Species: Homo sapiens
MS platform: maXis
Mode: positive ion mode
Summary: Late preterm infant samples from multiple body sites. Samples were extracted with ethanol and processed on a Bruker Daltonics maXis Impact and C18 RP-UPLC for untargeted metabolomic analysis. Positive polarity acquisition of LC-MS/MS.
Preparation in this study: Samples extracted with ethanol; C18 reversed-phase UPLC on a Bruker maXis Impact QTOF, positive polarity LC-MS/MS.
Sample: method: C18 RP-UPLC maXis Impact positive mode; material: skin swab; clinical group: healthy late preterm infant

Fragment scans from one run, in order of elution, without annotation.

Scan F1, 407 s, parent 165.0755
**top (60-100%)** 105.0309
**high (25-60%)** 95.0451
**mid (5-25%)** 77.0351, 106.0339

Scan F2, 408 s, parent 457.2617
**top (60-100%)** 457.2616
**mid (5-25%)** 105.0291, 163.0714, 197.0056, 267.0396, 285.0536, 454.1731
**low (0-5%)** 116.0645, 118.0825, 149.0458, 215.0168, 322.0444, 455.3065

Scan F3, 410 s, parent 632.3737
**top (60-100%)** 89.0558, 133.0809
**high (25-60%)** 102.0640, 121.0593, 124.0754, 177.1051, 247.1970, 291.2229, 365.1225, 451.2123
**mid (5-25%)** 163.0700, 165.0841, 407.1883, 495.2386

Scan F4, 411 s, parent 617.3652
**top (60-100%)** 133.0807
**high (25-60%)** 89.0558, 121.0597, 124.0746, 144.0705, 177.1051, 247.1959, 539.9854
**mid (5-25%)** 102.0621, 165.0847, 291.2231, 451.2155, 477.9712, 495.2368

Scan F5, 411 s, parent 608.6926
**top (60-100%)** 133.0809, 177.1073
**high (25-60%)** 89.0556, 102.0634, 121.0600, 124.0762, 144.0710, 247.1974, 291.2224, 407.1880, 451.2113, 605.4026, 606.4062
**mid (5-25%)** 495.2372

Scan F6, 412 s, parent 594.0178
**top (60-100%)** 133.0806
**high (25-60%)** 89.0554, 121.0600, 144.0726, 166.0851, 177.1056, 247.1985, 407.1908, 451.2139, 495.2391
**mid (5-25%)** 124.0748, 146.0888, 165.0860, 291.2216

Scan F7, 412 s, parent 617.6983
**top (60-100%)** 133.0803, 177.1062, 539.9852
**high (25-60%)** 89.0560, 121.0588, 124.0758, 144.0709, 147.0742, 247.1980, 291.2216, 451.2161, 477.9722, 495.2345, 557.9982

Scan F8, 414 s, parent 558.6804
**top (60-100%)** 121.0632, 133.0841
**high (25-60%)** 89.0579, 102.0666, 124.0790, 177.1110, 247.2048, 291.2288, 407.2020, 451.2282
**mid (5-25%)** 147.0797, 165.0905, 166.0894, 495.2536

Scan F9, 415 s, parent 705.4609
**top (60-100%)** 365.1457
**mid (5-25%)** 133.0891, 366.1491, 702.4288
**low (0-5%)** 702.9313

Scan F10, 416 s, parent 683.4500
**top (60-100%)** 133.0899, 247.2144, 680.4214, 680.9238
**high (25-60%)** 89.0620, 121.0680, 124.0845, 177.1182, 291.2422, 681.4250
**mid (5-25%)** 144.0818, 165.0971, 407.2177, 451.2461

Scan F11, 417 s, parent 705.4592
**top (60-100%)** 365.1493
**mid (5-25%)** 89.0618, 133.0903, 177.1185, 247.2145, 291.2424, 366.1522, 702.4357, 702.9385, 703.4415
**low (0-5%)** 121.0689, 144.0815, 166.0962

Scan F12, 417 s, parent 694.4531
**top (60-100%)** 133.0901, 177.1185, 247.2141, 291.2420
**high (25-60%)** 89.0618, 121.0682, 144.0810, 166.0968, 407.2176, 451.2464, 495.2726, 691.4183
**mid (5-25%)** 165.0961, 691.9199
